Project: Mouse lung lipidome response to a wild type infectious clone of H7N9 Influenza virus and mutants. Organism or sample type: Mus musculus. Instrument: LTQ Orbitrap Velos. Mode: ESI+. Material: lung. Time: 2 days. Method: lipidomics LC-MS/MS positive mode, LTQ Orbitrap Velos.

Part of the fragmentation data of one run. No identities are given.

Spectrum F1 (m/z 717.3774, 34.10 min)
• 184.1031:209
• 207.0893:244
• 265.1028:218
• 279.2302:252
• 365.1886:248
• 377.3323:224
• 407.2793:363
• 429.7953:191
• 441.3287:201
• 528.3889:246
• 576.7344:462
• 587.4993:212
• 615.6944:253
• 619.6670:916
• 629.4873:222
• 633.4226:243
• 634.1405:181
• 636.4585:192
• 640.0665:355
• 654.3073:1000
• 657.6184:571
• 658.4558:226
• 659.4326:247
• 670.4691:192
• 671.5417:268
• 672.9431:279
• 699.5111:915
• 700.5363:909

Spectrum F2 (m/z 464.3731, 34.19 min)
• 100.1120:383
• 122.0293:244
• 123.0800:333
• 124.9999:647
• 149.0230:552
• 160.1239:205
• 184.0731:704
• 223.2575:238
• 257.7201:220
• 280.2503:209
• 322.9151:211
• 391.0681:1000
• 406.9033:238
• 414.4637:254
• 447.1306:979

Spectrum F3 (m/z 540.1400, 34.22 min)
• 283.0890:41
• 285.1230:49
• 459.5099:40
• 476.7512:80
• 477.4228:226
• 480.0968:66
• 481.3698:61
• 495.4739:397
• 507.1042:206
• 522.2109:336
• 523.2151:1000
• 524.1898:50

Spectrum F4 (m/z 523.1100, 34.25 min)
• 206.9807:77
• 208.9934:78
• 223.0620:583
• 224.0979:186
• 225.0263:343
• 281.0561:753
• 282.1106:367
• 283.0468:1000
• 284.0320:82
• 297.1976:370
• 298.1807:243
• 299.1186:592
• 300.2432:104
• 301.1086:357
• 441.4271:54
• 459.3235:63
• 460.3743:47
• 462.7166:57
• 463.4662:55
• 465.3623:104
• 477.3617:122
• 478.4340:92
• 487.5937:52
• 491.1201:66
• 504.4976:498
• 505.2642:903
• 506.2506:111
• 507.1365:76

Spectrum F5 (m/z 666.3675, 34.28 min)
• 271.2058:71
• 279.1145:91
• 335.1768:91
• 433.1539:53
• 453.1231:79
• 509.1848:386
• 565.2479:127
• 621.3101:1000

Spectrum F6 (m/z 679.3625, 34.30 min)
• 164.9980:189
• 183.9783:242
• 221.1688:347
• 281.0877:364
• 358.0662:293
• 419.2058:169
• 463.1064:167
• 491.2137:332
• 517.3959:240
• 523.5900:160
• 543.2886:169
• 549.5621:226
• 563.4755:274
• 571.6370:170
• 576.4642:233
• 578.6360:167
• 579.5475:197
• 584.2557:289
• 601.7269:239
• 616.6541:376
• 619.2798:1000
• 621.5297:371
• 622.6362:177
• 633.6064:505
• 634.6591:303
• 635.5446:445
• 661.3995:685
• 662.5682:396

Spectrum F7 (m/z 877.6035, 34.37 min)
• 163.1116:116
• 219.1740:1000
• 336.1913:612
• 364.1864:298
• 396.2126:53
• 470.2286:82
• 498.2961:84
• 554.3577:114

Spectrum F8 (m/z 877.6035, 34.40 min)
• 219.1019:325
• 336.1592:90
• 364.1444:289
• 396.1221:469
• 470.2144:670
• 526.2374:123
• 554.4174:58
• 558.2471:357
• 576.2682:1000
• 604.2927:43
• 614.4268:113
• 632.3199:498
• 660.4420:95
• 688.5303:200
• 720.3676:52
• 772.4706:168
• 776.5626:75

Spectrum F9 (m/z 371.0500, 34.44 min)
• 128.9731:159
• 147.0192:156
• 194.9604:271
• 241.1135:175
• 259.1362:636
• 295.0853:125
• 311.0190:130
• 325.1821:68
• 326.2560:47
• 328.9867:1000
• 329.9552:48
• 353.0625:241
• 355.0553:827

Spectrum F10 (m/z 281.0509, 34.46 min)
• 104.9791:41
• 205.1230:53
• 221.1472:268
• 222.9499:43
• 235.1887:50
• 239.0421:70
• 245.2126:212
• 262.2853:63
• 263.2209:1000

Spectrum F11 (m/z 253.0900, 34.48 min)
• 169.1002:72
• 175.0909:75
• 177.1076:78
• 179.1997:54
• 183.1797:42
• 193.0854:230
• 195.0596:711
• 207.2047:202
• 210.9896:928
• 217.1989:207
• 235.2067:1000
• 236.1752:44

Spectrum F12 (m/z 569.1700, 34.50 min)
• 300.9925:52
• 302.0358:47
• 506.2879:51
• 509.2032:48
• 523.2913:203
• 524.2055:1000
• 551.2460:117
• 552.4387:40
• 560.5579:42

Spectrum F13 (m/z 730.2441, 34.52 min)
• 206.9863:76
• 223.0160:169
• 281.0207:104
• 297.0388:140
• 355.0742:377
• 371.0738:526
• 429.0907:942
• 445.1187:1000
• 519.1804:85
• 651.0284:73
• 667.0762:454

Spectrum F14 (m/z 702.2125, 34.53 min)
• 206.9526:41
• 223.0249:156
• 281.0762:91
• 297.0820:165
• 315.0928:104
• 355.0254:193
• 364.3864:80
• 371.1261:462
• 429.1022:495
• 445.0884:868
• 463.0087:73
• 519.1547:114
• 642.2454:47
• 651.1391:68
• 667.1142:1000
• 683.6267:65
• 684.6854:122
• 685.7273:66

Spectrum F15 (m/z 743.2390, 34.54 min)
• 184.0455:242
• 195.0741:268
• 372.7299:153
• 550.2078:193
• 571.5718:201
• 600.6892:164
• 602.6106:210
• 611.3372:170
• 619.5876:307
• 641.3801:178
• 644.6397:184
• 645.5687:823
• 655.3035:201
• 656.3301:199
• 667.4235:228
• 669.5455:158
• 682.6300:194
• 683.6783:1000
• 684.5179:415
• 685.4794:281
• 697.6217:585
• 698.4470:713
• 699.4086:157
• 700.7214:159
• 724.7198:541
• 725.5863:557
• 726.6239:154
• 728.6165:209

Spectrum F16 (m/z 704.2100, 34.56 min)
• 184.0174:266
• 223.1316:121
• 224.0723:70
• 283.0998:86
• 297.2153:153
• 298.0918:68
• 299.1909:65
• 355.2071:137
• 356.1855:62
• 357.1070:160
• 371.0822:236
• 372.1026:113
• 373.1266:223
• 429.1898:169
• 430.3063:109
• 431.1924:326
• 445.1408:353
• 446.1706:292
• 447.1153:626
• 465.2637:67
• 519.5653:66
• 563.6085:86
• 653.2078:69
• 667.9777:123
• 669.1998:1000
• 685.7064:168
• 686.6246:388
• 695.6402:76

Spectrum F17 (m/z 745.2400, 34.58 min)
• 184.0009:1000
• 361.2911:288
• 367.2425:207
• 386.4394:173
• 443.4374:300
• 475.4870:207
• 523.2629:291
• 537.5152:185
• 543.5279:191
• 545.5716:235
• 557.5800:283
• 580.2023:529
• 581.2361:169
• 603.5353:329
• 604.4072:188
• 630.6617:176
• 647.6080:359
• 660.0131:216
• 671.4302:591
• 685.6786:839
• 686.5045:550
• 698.7511:176
• 699.5897:263
• 701.9685:254
• 712.2650:206
• 726.6969:372
• 727.5114:939
• 728.2025:406

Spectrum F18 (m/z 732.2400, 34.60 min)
• 184.1118:177
• 207.0565:72
• 222.9850:136
• 224.0565:46
• 225.1015:79
• 281.1329:84
• 283.0737:114
• 297.0979:140
• 298.2144:75
• 299.1359:68
• 314.7501:49
• 341.0538:48
• 355.0747:210
• 356.1179:129
• 357.0947:410
• 371.0892:493
• 372.0833:229
• 373.1534:512
• 429.1152:291
• 430.0865:456
• 431.0972:838
• 445.0862:356
• 446.1360:393
• 447.1262:1000
• 520.0952:46
• 521.2081:92
• 668.5510:123
• 669.2651:521

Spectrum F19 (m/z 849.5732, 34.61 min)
• 163.1116:193
• 219.1740:1000
• 336.1913:544
• 346.1757:51
• 364.1864:266
• 396.2130:41
• 470.2272:110
• 498.2952:91
• 554.3599:65
• 660.3990:57

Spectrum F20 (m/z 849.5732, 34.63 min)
• 219.1042:250
• 364.2422:109
• 396.1487:423
• 470.2041:355
• 526.2958:73
• 558.2607:1000
• 576.2550:855
• 614.2975:772
• 631.6991:114
• 632.3507:519
• 688.3297:323
• 720.4733:267
• 776.4156:788
• 832.4099:688

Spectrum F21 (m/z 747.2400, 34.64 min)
• 184.0340:1000
• 185.0872:103
• 355.1372:52
• 361.3052:45
• 371.1125:83
• 372.1151:57
• 463.4663:44
• 485.2011:47
• 519.6716:40
• 547.5090:48
• 573.3312:54
• 603.6707:45
• 604.6743:67
• 606.6134:91
• 649.5701:125
• 684.1545:65
• 686.5094:43
• 687.4319:78
• 688.7574:44
• 698.1240:41
• 703.5717:80
• 711.5817:43
• 728.7047:160
• 729.6482:234
• 730.9022:77
• 739.0457:42

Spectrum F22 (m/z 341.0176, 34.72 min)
• 151.1583:59
• 241.2679:65
• 256.2193:49
• 267.1308:44
• 281.1080:158
• 283.1688:84
• 285.2385:41
• 296.2136:59
• 299.1891:60
• 305.2345:468
• 306.1787:108
• 323.3023:1000
• 324.2559:156
• 324.9958:808
• 325.9960:465

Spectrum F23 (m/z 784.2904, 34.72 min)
• 100.1121:364
• 155.0103:61
• 184.0731:1000
• 185.0764:71
• 207.9979:145

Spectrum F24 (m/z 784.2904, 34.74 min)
• 184.0049:690
• 184.9740:126
• 207.9998:209
• 211.1592:94
• 223.1122:58
• 364.4317:282
• 371.1627:66
• 403.3777:66
• 421.1922:550
• 429.1341:81
• 445.2218:153
• 503.3897:90
• 577.5930:99
• 599.5305:1000
• 611.1406:123
• 625.4501:70
• 643.6610:714
• 648.3753:118
• 667.2977:79
• 686.6320:63
• 697.6155:121
• 709.7521:63
• 724.6055:301
• 725.5723:183
• 748.5092:89
• 765.7518:225
• 766.7230:597
• 767.6656:91

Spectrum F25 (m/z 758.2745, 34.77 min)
• 183.9989:1000
• 281.0162:737
• 341.0955:99
• 355.0964:56
• 415.0809:76
• 429.1670:398
• 503.1492:622
• 552.6566:45
• 573.5388:52
• 617.5458:233
• 660.6450:56
• 697.6470:51
• 698.6249:313
• 699.6249:119
• 715.7125:45
• 739.7849:94
• 740.5482:130
• 741.5065:65

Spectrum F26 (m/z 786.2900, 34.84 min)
• 184.0318:464
• 208.0776:130
• 365.3155:44
• 402.3157:59
• 421.2968:72
• 505.2101:155
• 578.6550:46
• 579.6775:55
• 601.6119:1000
• 613.1073:62
• 644.7598:68
• 645.5433:248
• 661.5432:60
• 669.1398:43
• 687.5802:46
• 697.6414:68
• 698.6940:46
• 711.4027:44
• 712.7531:48
• 723.4845:72
• 725.4635:71
• 726.4775:73
• 727.5179:106
• 741.6278:52
• 754.7382:81
• 767.6244:102
• 768.6154:250
• 769.6060:99

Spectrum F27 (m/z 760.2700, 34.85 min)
• 183.9959:1000
• 184.9626:59
• 281.1018:136
• 282.0825:69
• 283.0239:62
• 355.1360:72
• 370.9984:61
• 429.1928:105
• 431.1949:89
• 503.5704:61
• 504.3606:64
• 505.1167:172
• 575.6261:291
• 619.6409:58
• 742.4968:187
• 743.5072:51

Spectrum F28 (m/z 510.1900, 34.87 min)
• 237.0298:117
• 238.0012:58
• 239.0329:126
• 460.2616:44
• 461.1205:1000

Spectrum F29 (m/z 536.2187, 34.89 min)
• 149.0447:602
• 167.0553:124
• 221.0839:132
• 223.0635:131
• 225.0431:47
• 239.0935:50
• 281.0510:852
• 299.0615:1000
• 326.9652:67
• 341.0174:106
• 344.9761:233
• 359.0283:157
• 415.0363:509

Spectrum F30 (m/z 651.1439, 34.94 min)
• 184.0654:229
• 221.1765:294
• 341.3559:404
• 367.2469:186
• 423.0015:142
• 429.0979:228
• 459.4217:131
• 466.4423:196
• 489.1890:268
• 519.3567:201
• 521.4408:194
• 546.1238:152
• 563.3792:148
• 570.0685:132
• 574.5166:170
• 575.6481:128
• 577.3776:242
• 588.4389:298
• 591.4382:269
• 592.7638:154
• 593.4705:248
• 595.3811:703
• 605.4957:371
• 606.5436:442
• 632.5898:510
• 633.5135:1000
• 634.4214:249
• 642.3470:171

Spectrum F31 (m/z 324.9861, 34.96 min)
• 81.0111:40
• 181.1305:57
• 191.1552:64
• 195.1258:41
• 211.9944:42
• 237.1780:90
• 251.2385:64
• 253.2348:61
• 265.2077:165
• 266.2246:65
• 267.1200:122
• 279.1612:181
• 280.1407:54
• 281.0698:77
• 283.2534:85
• 289.2108:208
• 306.1999:173
• 307.1579:1000
• 308.2288:94

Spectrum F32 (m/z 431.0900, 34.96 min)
• 98.9842:1000
• 149.0448:606
• 150.0435:67
• 151.0416:204
• 167.0552:116
• 208.9531:74
• 225.0424:63
• 227.0392:60
• 326.9840:179
• 341.0177:121
• 342.0186:75
• 343.0157:583
• 344.9968:55
• 359.0287:170
• 360.0292:136
• 361.0259:929

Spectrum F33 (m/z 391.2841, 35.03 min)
• 71.0633:142
• 113.0612:379
• 148.9765:915
• 166.9344:223
• 260.9926:223
• 279.1508:1000
• 373.3586:53

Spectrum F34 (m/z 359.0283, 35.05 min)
• 113.0754:79
• 217.2284:88
• 270.9931:181
• 286.0110:106
• 287.0072:774
• 288.0077:351
• 289.0033:1000

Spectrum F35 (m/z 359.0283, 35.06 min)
• 116.0950:68
• 149.1724:68
• 161.1124:69
• 205.1398:87
• 215.1230:114
• 224.1445:81
• 233.1080:78
• 246.1075:77
• 247.2084:92
• 267.2006:178
• 268.9572:368
• 270.0804:137
• 270.9388:599
• 283.2974:71
• 285.2877:198
• 289.0508:71
• 296.1277:177
• 298.9186:289
• 301.2647:204
• 303.2646:117
• 309.2999:81
• 313.1562:317
• 314.2120:1000
• 317.1562:219
• 327.0115:238
• 341.1316:764
• 342.2464:443
• 342.9819:127

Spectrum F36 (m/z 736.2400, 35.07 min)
• 184.0290:1000
• 185.0234:201
• 186.1910:76
• 301.1093:70
• 357.1723:174
• 358.1257:133
• 359.0503:153
• 371.1564:77
• 373.2089:168
• 374.0963:140
• 375.1134:270
• 376.0944:87
• 431.1873:157
• 432.1274:213
• 433.1918:345
• 434.1448:215
• 435.1176:158
• 447.1794:204
• 448.2953:320
• 449.1027:444
• 450.1193:205
• 451.3268:294
• 551.6238:124
• 595.5925:93
• 657.2322:74
• 672.6708:118
• 673.3534:380
• 718.5377:103

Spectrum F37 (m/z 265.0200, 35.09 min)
• 111.0852:60
• 123.1364:84
• 131.1376:56
• 135.1398:52
• 137.1013:62
• 149.1112:46
• 169.1004:65
• 177.1264:47
• 189.1250:111
• 205.1458:185
• 207.1477:113
• 209.1306:42
• 219.1521:117
• 221.2622:41
• 223.1318:57
• 229.1333:147
• 237.2883:46
• 246.2119:144
• 247.2044:1000
• 248.1015:69

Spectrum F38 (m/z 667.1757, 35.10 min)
• 122.9910:42
• 216.1508:46
• 319.9564:48
• 339.2423:43
• 423.3388:46
• 433.1548:51
• 510.1890:132
• 511.1910:237
• 567.2482:101
• 582.7336:41
• 622.3247:73
• 623.3163:1000

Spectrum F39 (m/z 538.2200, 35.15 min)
• 280.9370:100
• 282.9571:106
• 397.4266:164
• 461.0865:96
• 475.4514:43
• 493.2980:113
• 505.1141:345
• 519.3164:41
• 520.4832:829
• 521.1617:1000

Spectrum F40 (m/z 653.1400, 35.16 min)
• 159.1370:104
• 267.2099:149
• 280.9786:131
• 297.2982:122
• 325.1589:100
• 341.3194:299
• 355.1044:161
• 383.3613:111
• 391.1067:149
• 415.0942:238
• 447.1791:761
• 465.2621:115
• 468.3892:163
• 477.4230:144
• 512.4574:102
• 525.2594:161
• 541.4265:112
• 555.4065:121
• 566.4467:133
• 572.1005:121
• 577.4043:102
• 590.5453:188
• 593.1776:255
• 597.2522:577
• 607.5156:147
• 608.5325:340
• 635.4091:1000
• 636.8051:746

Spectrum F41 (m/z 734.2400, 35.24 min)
• 184.0533:1000
• 223.1425:94
• 225.1476:127
• 283.0886:141
• 355.1465:149
• 356.1420:142
• 357.1412:246
• 358.1100:104
• 359.1617:178
• 371.1224:102
• 372.1339:217
• 373.1512:471
• 374.1823:185
• 375.1135:305
• 429.1433:128
• 430.1749:147
• 431.0893:629
• 432.1597:285
• 433.1323:517
• 445.2084:100
• 446.1924:219
• 447.1516:673
• 448.1337:378
• 449.1145:622
• 521.2708:98
• 523.1528:128
• 670.5050:165
• 671.3232:764

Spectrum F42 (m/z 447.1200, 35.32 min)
• 141.0112:154
• 289.0467:257
• 307.2369:85
• 429.3030:44
• 431.0363:1000

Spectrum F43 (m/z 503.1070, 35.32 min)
• 96.0936:53
• 124.9345:53
• 149.0449:1000
• 153.1253:57
• 167.0553:221
• 221.0842:210
• 239.0933:91
• 281.0509:666
• 299.0617:847
• 315.1096:62
• 326.9654:111
• 341.0155:88
• 344.9765:501
• 350.1536:52
• 359.0280:172
• 415.0365:407
• 425.8975:58
• 500.4086:59

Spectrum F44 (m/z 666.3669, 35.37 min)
• 223.0515:42
• 271.2056:64
• 279.1140:90
• 335.1770:100
• 433.1535:70
• 453.1224:80
• 509.1843:436
• 565.2474:120
• 621.3095:1000

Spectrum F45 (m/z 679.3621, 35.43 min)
• 184.0891:180
• 193.1024:74
• 317.1976:176
• 325.2366:75
• 350.9435:94
• 377.2798:95
• 419.1584:86
• 429.2944:90
• 473.3731:76
• 477.5568:91
• 494.5410:246
• 505.8860:145
• 538.6197:82
• 573.3232:80
• 585.5745:139
• 602.4431:79
• 603.5358:137
• 616.6713:74
• 618.4460:77
• 619.4053:166
• 621.4575:183
• 633.7792:110
• 634.6188:243
• 644.9501:90
• 645.6234:90
• 657.2396:76
• 661.3458:1000
• 662.4994:745

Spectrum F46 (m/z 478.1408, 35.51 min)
• 123.1175:70
• 126.9912:60
• 169.0948:54
• 223.0526:42
• 332.7737:54
• 341.3733:67
• 348.2996:65
• 371.1118:72
• 381.3464:62
• 415.3124:160
• 417.5097:48
• 420.4590:51
• 429.1943:214
• 433.3297:1000
• 434.2824:51
• 459.4687:187
• 461.2219:809
• 462.2012:53

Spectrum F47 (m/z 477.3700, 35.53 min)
• 165.1924:48
• 225.0445:71
• 233.1279:55
• 255.1198:49
• 279.2047:54
• 285.1834:51
• 307.1901:53
• 317.3464:60
• 341.1326:115
• 363.3755:67
• 370.2238:59
• 379.2046:73
• 395.1632:49
• 396.4251:67
• 403.2318:183
• 414.4434:145
• 415.2674:50
• 417.2462:213
• 419.2148:157
• 421.1069:101
• 431.3496:84
• 432.3581:630
• 433.1044:114
• 441.4533:71
• 459.4578:1000
• 460.2442:618
• 461.1749:53
• 469.1248:151

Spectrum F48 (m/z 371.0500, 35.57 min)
• 128.9870:75
• 147.0602:83
• 194.9622:206
• 241.0634:94
• 259.1532:290
• 266.9969:40
• 294.9554:95
• 310.9953:79
• 325.2397:52
• 328.9710:783
• 353.0954:164
• 355.0613:1000

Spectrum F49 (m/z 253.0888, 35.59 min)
• 109.1357:52
• 111.1515:84
• 137.1218:69
• 139.0309:43
• 151.1698:57
• 169.1172:102
• 177.0764:43
• 179.1785:59
• 193.0785:336
• 195.0435:772
• 195.9167:62
• 197.1840:128
• 207.1891:157
• 211.0398:914
• 212.0155:43
• 217.2675:197
• 225.2229:114
• 235.1672:1000
• 236.1944:89

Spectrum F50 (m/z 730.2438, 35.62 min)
• 206.9263:90
• 222.9705:176
• 280.9861:167
• 296.9748:154
• 340.9828:62
• 355.0016:423
• 371.0356:617
• 429.0461:1000
• 445.0850:953
• 463.1156:52
• 519.1439:103
• 589.5316:83
• 651.2391:72
• 667.0421:462

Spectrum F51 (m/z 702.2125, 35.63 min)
• 184.0842:68
• 206.9712:53
• 223.0520:135
• 281.1124:69
• 297.0609:105
• 315.0948:128
• 341.1649:49
• 355.0925:181
• 371.1516:475
• 429.0467:397
• 445.1422:1000
• 462.9517:63
• 519.1329:77
• 553.4590:42
• 640.6399:84
• 651.1902:54
• 665.6903:60
• 667.2145:694
• 683.8339:66
• 684.6465:338
• 685.6058:82
